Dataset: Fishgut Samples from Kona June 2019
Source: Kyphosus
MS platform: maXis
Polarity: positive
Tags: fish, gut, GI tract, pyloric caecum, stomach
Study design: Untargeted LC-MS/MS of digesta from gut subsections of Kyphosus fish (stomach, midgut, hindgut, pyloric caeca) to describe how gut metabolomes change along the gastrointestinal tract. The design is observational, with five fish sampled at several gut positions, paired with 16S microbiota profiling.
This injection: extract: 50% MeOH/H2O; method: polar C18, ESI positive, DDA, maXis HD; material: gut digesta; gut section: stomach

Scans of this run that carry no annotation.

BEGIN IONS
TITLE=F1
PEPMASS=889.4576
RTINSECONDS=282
848.416 7
775.422 8
659.340 28
565.267 12
564.270 26
547.258 13
546.253 42
493.291 10
492.290 24
463.217 19
446.212 15
445.208 44
435.275 7
433.209 7
365.156 8
364.150 33
360.195 8
347.142 19
346.139 100
288.202 20
288.159 9
278.119 9
277.117 35
273.110 10
270.145 11
233.092 23
211.143 9
136.075 58
END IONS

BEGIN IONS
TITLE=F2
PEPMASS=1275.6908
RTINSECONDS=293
1059.542 13
1058.542 22
1057.540 43
1033.613 14
1032.607 27
908.491 9
871.480 9
639.355 13
638.348 29
603.284 9
584.324 24
583.324 71
555.331 9
477.221 11
476.224 20
475.222 100
455.265 16
409.245 8
395.266 11
365.219 9
342.181 12
340.160 10
327.171 9
326.171 43
308.199 11
249.128 11
245.128 9
227.103 34
END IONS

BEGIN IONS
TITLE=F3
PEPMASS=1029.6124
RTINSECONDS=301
1029.617 25
899.524 5
898.517 11
785.433 5
618.349 10
617.343 29
590.354 6
589.349 23
505.265 15
504.261 52
476.263 11
470.277 4
447.239 5
431.266 7
414.279 23
413.276 100
395.263 4
391.177 8
357.194 9
329.197 7
284.196 6
282.181 22
261.159 8
245.186 9
244.108 7
169.096 17
159.092 8
END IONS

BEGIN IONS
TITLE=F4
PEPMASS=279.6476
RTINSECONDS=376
240.100 10
228.980 15
216.980 36
198.967 34
192.955 13
190.966 10
185.076 11
184.073 100
181.024 16
180.958 48
172.950 28
166.064 21
162.946 28
154.943 27
149.013 21
136.931 59
131.002 25
125.000 31
112.991 40
104.108 75
END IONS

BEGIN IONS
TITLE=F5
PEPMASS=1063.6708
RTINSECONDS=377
1063.671 32
1061.654 12
566.320 5
546.344 5
545.343 24
544.340 85
543.325 18
542.322 74
522.345 5
521.344 28
520.340 100
502.329 6
484.252 7
483.248 26
185.077 5
184.074 78
104.107 34
END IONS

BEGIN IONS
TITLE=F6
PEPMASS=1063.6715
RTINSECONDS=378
1063.670 29
1061.652 9
566.321 6
546.345 6
545.343 27
544.340 91
543.325 14
542.321 54
526.329 5
522.346 5
521.343 28
520.340 100
502.329 6
484.252 4
483.248 20
184.074 63
104.107 37
END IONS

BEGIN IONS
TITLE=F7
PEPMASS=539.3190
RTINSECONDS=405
539.317 63
485.263 15
483.251 10
340.325 5
185.076 7
184.074 100
104.107 15
86.095 9
END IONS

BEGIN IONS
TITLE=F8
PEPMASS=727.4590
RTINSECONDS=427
727.461 100
553.246 1
487.281 1
184.072 1
END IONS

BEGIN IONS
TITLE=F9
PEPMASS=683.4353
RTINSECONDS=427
683.435 100
546.346 1
184.075 1
164.919 1
END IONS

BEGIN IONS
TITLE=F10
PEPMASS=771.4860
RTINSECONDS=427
771.487 100
184.073 2
END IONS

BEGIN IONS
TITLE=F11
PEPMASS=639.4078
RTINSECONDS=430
639.409 100
553.299 1
375.197 1
185.075 1
184.074 11
END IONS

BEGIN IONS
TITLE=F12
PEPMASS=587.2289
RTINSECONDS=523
587.230 100
558.017 15
545.251 16
543.242 15
530.230 7
529.227 14
528.215 7
527.207 15
513.230 17
512.219 13
511.211 21
500.220 7
486.242 11
485.239 15
484.227 14
483.222 11
481.199 8
184.891 13
END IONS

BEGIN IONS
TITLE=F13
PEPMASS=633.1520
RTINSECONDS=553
633.150 100
357.066 3
264.269 4
225.046 4
END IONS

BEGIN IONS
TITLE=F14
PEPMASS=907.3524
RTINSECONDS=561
907.351 100
184.077 1
END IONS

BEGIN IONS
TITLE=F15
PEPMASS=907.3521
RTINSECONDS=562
907.349 100
848.642 1
607.314 1
END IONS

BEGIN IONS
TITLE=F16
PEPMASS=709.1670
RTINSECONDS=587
709.169 54
707.167 100
216.921 7
200.950 4
186.077 4
184.890 6
184.073 13
END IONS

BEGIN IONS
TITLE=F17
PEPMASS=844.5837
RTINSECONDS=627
844.581 100
615.493 7
400.833 5
352.800 6
226.951 12
218.923 8
216.922 16
158.962 5
END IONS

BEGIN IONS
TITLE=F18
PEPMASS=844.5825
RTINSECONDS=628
844.579 100
226.952 7
218.919 5
216.923 19
158.963 9
END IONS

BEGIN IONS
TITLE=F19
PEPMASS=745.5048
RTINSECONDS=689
686.442 5
685.437 13
226.952 19
200.955 11
158.966 6
90.977 6
83.060 100
END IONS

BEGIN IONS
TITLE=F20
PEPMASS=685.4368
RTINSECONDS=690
685.436 100
END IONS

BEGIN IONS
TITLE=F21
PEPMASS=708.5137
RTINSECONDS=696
643.517 10
642.514 38
641.513 100
607.389 8
311.005 5
298.029 6
226.952 18
216.923 9
200.955 13
158.967 14
90.978 7
END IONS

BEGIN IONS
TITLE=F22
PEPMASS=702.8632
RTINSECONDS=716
430.915 5
362.924 13
226.952 100
158.965 24
90.977 7
END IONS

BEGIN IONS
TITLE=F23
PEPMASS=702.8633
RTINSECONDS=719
430.915 6
362.926 10
294.938 6
226.951 100
158.965 25
90.977 13
END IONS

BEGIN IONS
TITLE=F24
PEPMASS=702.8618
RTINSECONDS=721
631.485 4
430.912 6
362.927 11
294.937 4
226.951 100
158.964 23
90.977 11
END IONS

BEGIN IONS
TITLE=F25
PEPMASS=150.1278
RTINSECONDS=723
150.131 51
125.107 45
123.100 51
122.095 53
111.091 58
107.073 100
96.080 99
END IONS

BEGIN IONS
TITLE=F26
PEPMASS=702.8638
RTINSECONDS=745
430.914 9
362.927 16
294.940 6
226.952 100
184.074 11
158.964 22
END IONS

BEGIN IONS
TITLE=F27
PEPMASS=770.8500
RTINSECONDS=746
430.914 16
362.926 27
294.940 6
226.952 100
158.964 19
90.977 5
END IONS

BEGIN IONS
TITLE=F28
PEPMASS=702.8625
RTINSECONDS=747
430.914 6
362.927 16
294.939 4
227.956 4
226.952 100
184.073 5
158.964 25
90.977 6
END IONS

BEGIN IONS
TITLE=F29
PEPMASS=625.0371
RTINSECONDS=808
623.032 18
622.029 100
540.006 13
477.989 5
END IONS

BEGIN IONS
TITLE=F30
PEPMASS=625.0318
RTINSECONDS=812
623.032 17
622.029 100
540.006 12
477.989 4
END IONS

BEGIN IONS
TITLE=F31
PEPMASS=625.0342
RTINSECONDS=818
623.032 17
622.029 100
540.006 11
477.990 4
END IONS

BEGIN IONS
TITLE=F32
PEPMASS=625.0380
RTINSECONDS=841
623.032 17
622.030 100
540.007 11
477.990 4
END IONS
